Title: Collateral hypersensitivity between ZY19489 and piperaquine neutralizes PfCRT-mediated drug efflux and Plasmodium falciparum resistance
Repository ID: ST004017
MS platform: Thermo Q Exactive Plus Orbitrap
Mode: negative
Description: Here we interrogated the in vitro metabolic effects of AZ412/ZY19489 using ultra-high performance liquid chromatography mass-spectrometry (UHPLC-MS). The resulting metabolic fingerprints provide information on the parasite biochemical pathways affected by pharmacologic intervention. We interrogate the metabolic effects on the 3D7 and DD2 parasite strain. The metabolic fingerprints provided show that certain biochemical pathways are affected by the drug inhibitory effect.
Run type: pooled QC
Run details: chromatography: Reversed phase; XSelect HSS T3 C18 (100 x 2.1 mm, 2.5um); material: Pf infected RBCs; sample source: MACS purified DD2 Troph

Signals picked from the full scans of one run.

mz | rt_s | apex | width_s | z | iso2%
305.177 | 1244 | 4.8e5 | 5 | 1 | -
446.275 | 1244 | 3.7e5 | 5 | 1 | -
445.279 | 1244 | 1.6e5 | 5 | - | -
400.308 | 1244 | 1.1e5 | 17 | - | -
290.177 | 1244 | 1.1e5 | 7 | - | -
269.224 | 1244 | 1.1e5 | 7 | - | -
345.240 | 1244 | 9.2e4 | 9 | - | -
477.371 | 1244 | 8.4e4 | 9 | - | -
334.203 | 1244 | 8.3e4 | 8 | - | -
436.263 | 1244 | 7.9e4 | 4 | - | -
426.287 | 1244 | 7.8e4 | 50 | - | -
358.240 | 1244 | 7.7e4 | 9 | - | -
460.308 | 1245 | 4.8e5 | 5 | 1 | -
382.276 | 1245 | 7.9e4 | 3 | - | -
466.293 | 1245 | 7.2e4 | 4 | - | -
439.274 | 1246 | 2.2e5 | 5 | 1 | -
535.376 | 1246 | 1.1e5 | 9 | - | -
399.360 | 1246 | 9.7e4 | 9 | - | -
299.223 | 1246 | 8.6e4 | 5 | - | -
345.282 | 1247 | 2.0e5 | 18 | - | -
300.219 | 1247 | 1.9e5 | 9 | - | -
467.386 | 1247 | 1.7e5 | 9 | 1 | -
433.358 | 1247 | 1.5e5 | 7 | - | -
492.407 | 1247 | 1.2e5 | 13 | - | -
263.166 | 1247 | 9.8e4 | 5 | - | -
403.275 | 1247 | 8.9e4 | 18 | - | -
468.345 | 1247 | 8.8e4 | 11 | - | -
391.297 | 1247 | 6.8e4 | 8 | - | -
389.282 | 1247 | 1.7e5 | 8 | 1 | -
346.261 | 1247 | 1.3e5 | 8 | - | -
369.313 | 1247 | 1.1e5 | 11 | - | -
397.381 | 1247 | 6.9e4 | 5 | - | -
271.228 | 1248 | 5.8e5 | 8 | 1 | -
477.334 | 1248 | 3.6e5 | 6 | 1 | -
256.192 | 1248 | 2.5e5 | 5 | - | -
344.224 | 1248 | 1.8e5 | 5 | - | -
390.339 | 1248 | 1.7e5 | 5 | - | -
648.169 | 1248 | 1.1e5 | 7 | - | -
365.318 | 1248 | 1.0e5 | 5 | - | -
453.290 | 1248 | 8.9e4 | 5 | - | -
503.314 | 1248 | 7.8e4 | 68 | - | -
533.433 | 1248 | 7.3e4 | 4 | - | -
433.249 | 1248 | 7.0e4 | 4 | - | -
462.288 | 1248 | 6.7e4 | 22 | - | -
323.235 | 1248 | 2.6e5 | 7 | 1 | -
328.287 | 1248 | 1.8e5 | 9 | - | -
676.164 | 1248 | 1.6e5 | 7 | 1 | -
420.324 | 1248 | 7.2e4 | 23 | - | -
420.361 | 1249 | 1.9e5 | 6 | - | -
480.298 | 1249 | 7.9e4 | 64 | - | -
261.198 | 1249 | 8.8e4 | 4 | - | -
433.321 | 1249 | 7.9e4 | 5 | - | -
363.303 | 1249 | 6.7e4 | 6 | - | -
428.258 | 1250 | 3.8e5 | 5 | 1 | 38
452.303 | 1250 | 3.4e5 | 5 | 1 | -
401.303 | 1250 | 3.1e5 | 8 | 1 | -
438.287 | 1250 | 2.8e5 | 8 | 1 | -
498.429 | 1250 | 1.8e5 | 23 | - | -
329.246 | 1250 | 1.2e5 | 8 | - | -
556.434 | 1250 | 1.0e5 | 11 | - | -
455.278 | 1250 | 1.0e5 | 5 | - | -
552.476 | 1250 | 8.1e4 | 12 | - | -
382.297 | 1250 | 7.5e4 | 5 | - | -
460.248 | 1250 | 7.4e4 | 17 | - | -
424.344 | 1251 | 6.0e5 | 8 | 1 | -
392.245 | 1251 | 2.2e5 | 6 | - | -
370.261 | 1251 | 2.1e5 | 8 | - | -
451.355 | 1251 | 1.8e5 | 9 | 1 | -
457.285 | 1251 | 1.3e5 | 21 | - | -
403.238 | 1251 | 1.1e5 | 10 | - | -
332.260 | 1251 | 9.9e4 | 5 | - | -
428.322 | 1251 | 9.6e4 | 26 | - | -
331.240 | 1251 | 9.0e4 | 9 | - | -
440.314 | 1251 | 1.9e5 | 5 | - | -
367.297 | 1251 | 1.3e5 | 22 | - | -
493.402 | 1251 | 7.1e4 | 27 | - | -
447.362 | 1252 | 9.3e4 | 5 | - | -
252.161 | 1252 | 2.9e5 | 6 | 1 | -
297.244 | 1252 | 1.6e5 | 6 | - | -
333.256 | 1252 | 8.7e4 | 13 | - | -
449.303 | 1253 | 6.1e5 | 6 | 1 | -
348.255 | 1253 | 6.1e5 | 8 | 1 | -
353.282 | 1253 | 5.1e5 | 12 | 1 | -
385.345 | 1253 | 5.0e5 | 5 | 1 | -
360.240 | 1253 | 2.9e5 | 6 | 1 | -
485.280 | 1253 | 1.4e5 | 6 | - | -
390.290 | 1253 | 1.3e5 | 5 | - | -
428.314 | 1253 | 7.2e4 | 15 | - | -
414.335 | 1254 | 5.0e5 | 6 | 1 | -
354.314 | 1254 | 1.5e5 | 6 | - | -
493.366 | 1254 | 1.1e5 | 18 | - | -
523.376 | 1254 | 5.5e5 | 5 | 1 | -
404.282 | 1254 | 5.2e5 | 9 | 1 | -
441.407 | 1254 | 2.6e5 | 13 | 1 | -
440.258 | 1254 | 2.1e5 | 5 | 1 | 34
272.224 | 1254 | 1.5e5 | 5 | - | -
388.227 | 1254 | 9.0e4 | 5 | - | -
414.315 | 1254 | 7.0e4 | 6 | - | -
487.376 | 1254 | 6.8e4 | 28 | - | -
464.303 | 1255 | 6.3e5 | 5 | 1 | -
346.240 | 1255 | 3.3e5 | 5 | 1 | -
441.371 | 1255 | 3.1e5 | 7 | 1 | -
450.287 | 1255 | 2.9e5 | 8 | 1 | -
383.293 | 1255 | 2.6e5 | 37 | 1 | -
361.264 | 1255 | 2.0e5 | 5 | - | -
489.334 | 1255 | 1.3e5 | 56 | - | -
362.248 | 1255 | 1.1e5 | 4 | - | -
325.287 | 1255 | 1.1e5 | 5 | - | -
507.345 | 1255 | 9.7e4 | 83 | - | -
372.232 | 1255 | 9.6e4 | 5 | - | -
357.277 | 1255 | 5.2e5 | 8 | 1 | -
426.243 | 1255 | 1.1e5 | 6 | - | -
381.350 | 1255 | 7.7e4 | 5 | - | -
430.282 | 1257 | 3.6e5 | 5 | 1 | -
379.298 | 1257 | 1.8e5 | 20 | - | -
414.287 | 1257 | 1.7e5 | 22 | - | -
262.182 | 1257 | 1.5e5 | 7 | - | -
361.272 | 1257 | 1.1e5 | 10 | - | -
475.263 | 1257 | 7.1e4 | 4 | - | -
279.164 | 1258 | 4.6e5 | 4 | 1 | -
431.305 | 1258 | 9.7e4 | 7 | - | -
485.433 | 1258 | 7.0e4 | 12 | - | -
419.293 | 1258 | 4.9e5 | 26 | 1 | -
357.241 | 1258 | 3.6e5 | 6 | 1 | -
411.360 | 1258 | 1.7e5 | 9 | 1 | -
372.255 | 1258 | 1.1e5 | 7 | - | -
317.213 | 1258 | 7.8e4 | 6 | - | -
447.337 | 1258 | 7.2e4 | 8 | - | -
379.261 | 1259 | 2.6e5 | 6 | 1 | -
439.283 | 1259 | 1.9e5 | 6 | - | -
279.197 | 1259 | 8.0e4 | 4 | - | -
287.235 | 1259 | 8.0e4 | 6 | - | -
395.264 | 1259 | 7.0e4 | 6 | - | -
481.329 | 1260 | 3.6e5 | 17 | 1 | -
452.339 | 1260 | 2.4e5 | 11 | 1 | -
376.250 | 1260 | 2.3e5 | 11 | 1 | -
547.359 | 1260 | 1.9e5 | 5 | - | -
459.301 | 1260 | 1.4e5 | 12 | - | -
546.363 | 1260 | 9.3e4 | 6 | - | -
397.308 | 1261 | 5.4e5 | 14 | 1 | -
337.287 | 1261 | 4.2e5 | 6 | 1 | -
466.366 | 1261 | 1.8e5 | 6 | - | -
373.264 | 1261 | 1.1e5 | 6 | - | -
258.208 | 1261 | 4.2e5 | 5 | 1 | -
421.381 | 1261 | 2.3e5 | 6 | 1 | -
389.246 | 1261 | 1.9e5 | 5 | - | -
569.232 | 1261 | 1.1e5 | 4 | - | -
473.360 | 1261 | 8.6e4 | 12 | - | -
350.282 | 1261 | 7.9e4 | 6 | - | -
428.350 | 1261 | 7.5e4 | 10 | - | -
408.332 | 1261 | 6.7e4 | 9 | - | -
496.293 | 1261 | 6.7e4 | 6 | - | -
309.219 | 1262 | 3.1e5 | 5 | 1 | -
293.188 | 1262 | 2.7e5 | 5 | 1 | -
471.301 | 1262 | 1.9e5 | 5 | 1 | -
410.292 | 1262 | 1.2e5 | 14 | - | -
479.350 | 1262 | 9.6e4 | 75 | - | -
364.233 | 1262 | 9.2e4 | 5 | - | -
258.150 | 1262 | 8.3e4 | 4 | - | -
433.358 | 1262 | 1.7e5 | 6 | - | -
582.523 | 1262 | 9.9e4 | 54 | - | -
439.319 | 1263 | 4.3e5 | 15 | 1 | -
485.280 | 1263 | 2.0e5 | 5 | 1 | 29
484.348 | 1263 | 1.4e5 | 6 | - | -
435.324 | 1263 | 1.4e5 | 27 | - | -
430.330 | 1263 | 9.5e4 | 16 | - | -
397.381 | 1263 | 8.8e4 | 5 | - | -
470.361 | 1263 | 8.1e4 | 14 | - | -
512.298 | 1263 | 7.8e4 | 5 | - | -
446.293 | 1263 | 7.6e4 | 26 | - | -
439.392 | 1263 | 7.5e4 | 5 | - | -
353.201 | 1264 | 3.9e5 | 4 | 1 | -
376.323 | 1264 | 3.2e5 | 11 | 1 | -
403.298 | 1264 | 3.1e5 | 10 | - | -
374.235 | 1264 | 1.8e5 | 6 | - | -
334.287 | 1264 | 1.8e5 | 8 | - | -
469.329 | 1264 | 1.4e5 | 99 | - | -
382.297 | 1264 | 1.1e5 | 7 | - | -
469.438 | 1264 | 1.1e5 | 12 | - | -
467.277 | 1264 | 9.7e4 | 6 | - | -
263.166 | 1264 | 7.4e4 | 4 | - | -
290.224 | 1264 | 7.1e4 | 4 | - | -
334.240 | 1264 | 6.6e5 | 5 | 1 | -
464.303 | 1264 | 5.8e5 | 12 | - | -
455.350 | 1264 | 3.5e5 | 21 | 1 | -
440.258 | 1264 | 3.3e5 | 5 | 1 | 31
380.282 | 1264 | 2.0e5 | 9 | - | -
283.229 | 1264 | 1.0e5 | 7 | - | -
521.361 | 1264 | 8.5e4 | 76 | - | -
416.322 | 1264 | 8.0e4 | 8 | - | -
413.376 | 1265 | 4.0e5 | 11 | - | -
452.303 | 1265 | 2.5e5 | 6 | 1 | -
269.213 | 1265 | 2.4e5 | 5 | - | -
428.258 | 1265 | 1.4e5 | 5 | - | -
473.397 | 1265 | 1.4e5 | 34 | - | -
542.455 | 1265 | 1.2e5 | 31 | - | -
354.266 | 1265 | 5.5e5 | 6 | 1 | -
389.253 | 1265 | 3.4e5 | 5 | - | -
279.234 | 1265 | 2.4e5 | 9 | 1 | -
455.278 | 1265 | 7.2e4 | 4 | - | -
359.256 | 1266 | 5.9e5 | 5 | 1 | -
319.229 | 1266 | 1.6e5 | 7 | - | -
341.318 | 1266 | 1.3e5 | 12 | - | -
366.227 | 1266 | 1.1e5 | 5 | - | -
255.197 | 1266 | 7.3e4 | 9 | - | -
401.339 | 1266 | 3.7e5 | 10 | 1 | -
390.339 | 1266 | 1.7e5 | 6 | - | -
408.240 | 1266 | 9.0e4 | 5 | - | -
279.197 | 1266 | 8.5e4 | 4 | - | -
316.229 | 1266 | 6.9e4 | 13 | - | -
526.460 | 1267 | 3.9e5 | 11 | 1 | -
360.219 | 1267 | 3.6e5 | 9 | 1 | -
424.392 | 1267 | 2.7e5 | 11 | 1 | -
314.271 | 1267 | 2.4e5 | 11 | 1 | -
452.387 | 1267 | 2.3e5 | 11 | 1 | -
447.325 | 1267 | 9.5e4 | 46 | - | -
404.301 | 1267 | 8.6e4 | 11 | - | -
519.345 | 1267 | 8.3e4 | 80 | - | -
445.309 | 1268 | 2.4e5 | 6 | 1 | -
269.249 | 1268 | 2.1e5 | 14 | 1 | -
484.413 | 1268 | 1.2e5 | 12 | - | -
510.428 | 1268 | 1.1e5 | 6 | - | -
310.240 | 1268 | 7.1e4 | 12 | - | -
413.275 | 1268 | 7.1e4 | 6 | - | -
407.329 | 1268 | 2.7e5 | 10 | 1 | -
428.314 | 1268 | 2.2e5 | 6 | 1 | -
712.494 | 1268 | 1.6e5 | 87 | - | -
269.224 | 1268 | 1.3e5 | 6 | - | -
474.264 | 1268 | 1.1e5 | 6 | - | -
360.255 | 1268 | 8.0e4 | 7 | - | -
272.166 | 1269 | 1.0e5 | 4 | - | -
658.592 | 1269 | 9.8e4 | 7 | - | -
596.575 | 1269 | 6.5e5 | 8 | 1 | 7
402.266 | 1269 | 1.7e5 | 7 | 1 | -
554.528 | 1269 | 1.7e5 | 7 | 1 | -
503.350 | 1269 | 8.6e4 | 46 | - | -
513.448 | 1269 | 7.3e4 | 6 | - | -
441.290 | 1269 | 6.9e4 | 7 | - | -
475.263 | 1270 | 4.0e5 | 4 | 1 | -
397.228 | 1270 | 1.9e5 | 5 | - | -
395.365 | 1270 | 1.2e5 | 14 | - | -
325.250 | 1270 | 7.0e4 | 5 | - | -
413.340 | 1271 | 3.8e5 | 7 | 1 | -
482.361 | 1271 | 2.5e5 | 9 | 1 | -
465.306 | 1271 | 2.0e5 | 19 | 1 | -
411.324 | 1271 | 1.8e5 | 30 | 1 | -
454.355 | 1271 | 1.4e5 | 15 | - | -
263.213 | 1271 | 1.4e5 | 5 | - | -
313.239 | 1271 | 1.3e5 | 5 | - | -
410.365 | 1271 | 1.0e5 | 6 | - | -
359.235 | 1271 | 1.0e5 | 5 | - | -
458.317 | 1271 | 9.6e4 | 10 | - | -
275.166 | 1271 | 1.8e5 | 6 | - | -
476.321 | 1271 | 8.9e4 | 5 | - | -
330.208 | 1271 | 6.8e4 | 8 | - | -
250.145 | 1272 | 5.7e5 | 5 | 1 | -
357.277 | 1272 | 3.1e5 | 6 | 1 | -
342.266 | 1272 | 1.9e5 | 9 | - | -
477.317 | 1272 | 1.6e5 | 5 | 1 | -
421.228 | 1272 | 1.4e5 | 5 | - | -
362.271 | 1272 | 1.3e5 | 8 | - | -
610.591 | 1272 | 9.7e4 | 10 | - | -
554.491 | 1272 | 8.4e4 | 12 | - | -
713.498 | 1272 | 8.2e4 | 70 | - | -
471.301 | 1272 | 8.0e4 | 6 | - | -
431.306 | 1272 | 6.7e4 | 12 | - | -
467.350 | 1273 | 6.0e5 | 11 | 1 | -
810.531 | 1273 | 2.8e5 | 81 | 1 | -
305.213 | 1273 | 1.9e5 | 10 | 1 | -
333.208 | 1273 | 1.4e5 | 7 | - | -
443.306 | 1273 | 1.4e5 | 12 | 1 | -
528.476 | 1273 | 1.2e5 | 11 | - | -
347.235 | 1273 | 1.1e5 | 6 | - | -
455.270 | 1273 | 9.9e4 | 5 | - | -
510.417 | 1273 | 8.0e4 | 8 | - | -
376.323 | 1274 | 4.7e5 | 7 | 1 | -
271.228 | 1274 | 1.7e5 | 5 | - | -
369.313 | 1274 | 9.8e4 | 9 | - | -
308.224 | 1274 | 9.7e4 | 8 | - | -
550.460 | 1274 | 9.7e4 | 8 | - | -
290.213 | 1274 | 9.1e4 | 6 | - | -
492.382 | 1274 | 8.1e4 | 17 | - | -
483.309 | 1274 | 7.9e4 | 5 | - | -
426.343 | 1274 | 7.2e4 | 10 | - | -
441.254 | 1274 | 9.6e4 | 5 | - | -
258.208 | 1275 | 1.8e5 | 6 | - | -
451.428 | 1275 | 9.0e4 | 27 | - | -
410.256 | 1275 | 1.7e5 | 6 | - | -
416.293 | 1275 | 8.3e4 | 6 | - | -
440.314 | 1275 | 6.8e4 | 5 | - | -
483.381 | 1276 | 3.5e5 | 6 | 1 | -
269.213 | 1276 | 3.3e5 | 5 | 1 | -
447.337 | 1276 | 2.7e5 | 9 | 1 | 25
376.263 | 1276 | 2.2e5 | 5 | 1 | 33
262.182 | 1276 | 2.0e5 | 7 | - | -
517.366 | 1276 | 2.0e5 | 6 | 1 | -
370.261 | 1276 | 1.8e5 | 6 | - | -
418.370 | 1276 | 1.6e5 | 8 | - | -
430.282 | 1276 | 1.3e5 | 6 | - | -
394.334 | 1276 | 1.0e5 | 10 | - | -
406.238 | 1276 | 8.5e4 | 4 | - | -
630.525 | 1276 | 7.4e4 | 27 | - | -
444.346 | 1276 | 7.1e4 | 5 | - | -
430.330 | 1276 | 7.0e4 | 8 | - | -
459.337 | 1276 | 6.9e4 | 4 | - | -
483.418 | 1276 | 6.9e4 | 8 | - | -
295.228 | 1277 | 8.7e4 | 14 | - | -
374.235 | 1277 | 1.5e5 | 6 | 1 | 30
429.371 | 1278 | 2.3e5 | 7 | 1 | -
475.332 | 1278 | 2.0e5 | 5 | 1 | -
760.515 | 1278 | 1.1e5 | 71 | - | -
533.361 | 1278 | 9.2e4 | 96 | - | -
463.332 | 1278 | 7.0e4 | 11 | - | -
502.351 | 1278 | 6.8e4 | 4 | - | -
499.376 | 1278 | 3.8e5 | 6 | 1 | -
455.423 | 1278 | 3.2e5 | 9 | 1 | -
512.444 | 1278 | 3.2e5 | 10 | 1 | -
440.258 | 1278 | 2.5e5 | 6 | 1 | 31
323.191 | 1278 | 1.7e5 | 5 | - | -
467.386 | 1278 | 1.7e5 | 10 | 1 | -
297.244 | 1278 | 1.5e5 | 14 | - | -
403.334 | 1278 | 1.2e5 | 7 | - | -
297.255 | 1278 | 9.8e4 | 6 | - | -
467.277 | 1278 | 9.5e4 | 5 | - | -
417.298 | 1278 | 7.6e4 | 8 | - | -
391.334 | 1278 | 7.3e4 | 7 | - | -
433.309 | 1279 | 6.2e5 | 6 | 1 | -
460.308 | 1279 | 1.5e5 | 5 | - | -
461.324 | 1279 | 9.1e4 | 9 | - | -
382.261 | 1280 | 1.9e5 | 6 | - | -
433.358 | 1280 | 1.9e5 | 8 | 1 | 29
344.281 | 1280 | 1.4e5 | 6 | - | -
397.381 | 1280 | 9.0e4 | 6 | - | -
416.303 | 1280 | 8.5e4 | 6 | - | -
402.287 | 1280 | 8.2e4 | 15 | - | -
466.318 | 1280 | 8.0e4 | 11 | - | -
399.360 | 1281 | 5.2e5 | 11 | 1 | -
414.316 | 1281 | 2.8e5 | 7 | - | -
424.345 | 1281 | 2.6e5 | 7 | 1 | -
386.271 | 1281 | 1.3e5 | 7 | - | -
257.213 | 1281 | 9.3e4 | 8 | - | -
457.358 | 1281 | 8.7e4 | 6 | - | -
416.313 | 1281 | 8.7e4 | 7 | - | -
496.376 | 1281 | 8.7e4 | 10 | - | -
378.339 | 1281 | 8.4e4 | 6 | - | -
299.213 | 1281 | 7.8e4 | 4 | - | -
285.244 | 1281 | 7.6e4 | 15 | - | -
291.197 | 1281 | 7.0e4 | 6 | - | -
343.298 | 1281 | 4.0e5 | 5 | 1 | -
431.314 | 1281 | 2.2e5 | 7 | 1 | -
433.321 | 1281 | 8.1e4 | 11 | - | -
281.174 | 1282 | 1.2e5 | 5 | - | -
484.402 | 1282 | 1.0e5 | 4 | - | -
320.201 | 1282 | 1.0e5 | 5 | - | -
461.378 | 1282 | 8.6e4 | 9 | - | -
405.241 | 1282 | 7.3e4 | 5 | - | -
578.517 | 1282 | 6.9e4 | 2 | - | -
330.229 | 1282 | 2.4e5 | 6 | 1 | -
459.232 | 1282 | 7.7e4 | 4 | - | -
305.196 | 1282 | 7.1e4 | 4 | - | -
377.259 | 1284 | 2.3e5 | 6 | 1 | 27
341.282 | 1284 | 1.5e5 | 9 | 1 | -
552.476 | 1284 | 1.0e5 | 7 | - | -
478.391 | 1284 | 9.1e4 | 13 | - | -
335.191 | 1284 | 3.1e5 | 5 | 1 | -
373.264 | 1284 | 1.5e5 | 8 | - | -
465.407 | 1284 | 1.1e5 | 8 | - | -
509.433 | 1284 | 8.8e4 | 17 | - | -
500.408 | 1284 | 7.1e4 | 6 | - | -
323.235 | 1285 | 4.8e5 | 5 | 1 | -
271.228 | 1285 | 2.2e5 | 5 | 1 | -
406.225 | 1285 | 9.6e4 | 5 | - | -
330.245 | 1285 | 8.6e4 | 5 | - | -
359.212 | 1285 | 7.2e4 | 5 | - | -
568.507 | 1285 | 6.2e5 | 25 | 1 | 7
390.266 | 1285 | 3.3e5 | 5 | 1 | -
452.303 | 1285 | 2.4e5 | 7 | 1 | -
389.292 | 1285 | 1.4e5 | 9 | - | -
428.258 | 1285 | 9.0e4 | 6 | - | -
514.674 | 1286 | 7.4e4 | 9 | - | -
485.433 | 1286 | 6.9e4 | 7 | - | -
379.298 | 1287 | 3.3e5 | 7 | 1 | -
340.250 | 1287 | 2.0e5 | 9 | 1 | -
495.379 | 1287 | 2.0e5 | 7 | - | -
519.400 | 1287 | 1.7e5 | 6 | 1 | -
364.287 | 1287 | 1.0e5 | 8 | - | -
518.404 | 1287 | 9.1e4 | 5 | - | -
455.329 | 1287 | 7.3e4 | 8 | - | -
475.393 | 1288 | 6.6e5 | 6 | 1 | -
425.303 | 1288 | 3.5e5 | 7 | 1 | -
424.308 | 1288 | 2.7e5 | 8 | 1 | 32
384.277 | 1288 | 2.7e5 | 7 | 1 | -
404.306 | 1288 | 2.0e5 | 6 | - | -
474.397 | 1288 | 1.7e5 | 6 | - | -
368.329 | 1288 | 1.5e5 | 6 | 1 | -
449.340 | 1288 | 1.3e5 | 11 | 1 | -
337.287 | 1288 | 1.1e5 | 11 | - | -
414.335 | 1288 | 8.3e4 | 7 | - | -
415.274 | 1288 | 7.0e4 | 6 | - | -
365.282 | 1288 | 1.9e5 | 17 | 1 | -
